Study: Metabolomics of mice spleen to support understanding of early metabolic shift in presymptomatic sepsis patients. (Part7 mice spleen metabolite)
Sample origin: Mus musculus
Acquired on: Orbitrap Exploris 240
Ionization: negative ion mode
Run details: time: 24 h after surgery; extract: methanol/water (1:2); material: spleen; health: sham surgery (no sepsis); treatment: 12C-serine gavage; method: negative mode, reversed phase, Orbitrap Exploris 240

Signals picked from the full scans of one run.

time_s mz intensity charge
606 284.878 3.8e4 -
606 114.949 3.6e4 -
606 157.863 3.2e4 -
606 285.853 4.5e4 -
606 195.855 3.2e4 -
606 117.000 3.2e4 -
607 619.767 4.9e4 -
607 617.768 4.4e4 -
608 149.004 4.4e4 -
609 233.890 3.9e4 -
609 302.874 3.6e4 -
609 539.826 3.1e4 -
610 464.164 3.7e4 -
610 321.872 3.5e4 -
610 147.942 3.2e4 -
610 530.793 3.3e4 -
611 357.922 4.5e4 -
611 174.951 3.3e4 -
611 142.929 3.2e4 -
612 738.767 6.3e4 -
612 206.855 5.8e4 -
612 690.750 3.6e4 -
612 793.690 3.5e4 -
612 100.953 3.5e4 -
612 790.696 3.2e4 -
612 187.097 3.2e4 -
613 238.858 4.0e4 -
613 330.899 3.5e4 -
613 418.846 3.2e4 -
614 192.890 3.8e4 -
614 141.936 3.5e4 -
614 218.867 3.4e4 -
614 404.954 3.2e4 -
614 384.874 3.9e4 -
614 190.923 3.7e4 -
614 517.779 3.5e4 -
614 518.831 3.5e4 -
614 678.796 3.2e4 -
615 407.187 4.8e4 -
615 294.880 4.3e4 -
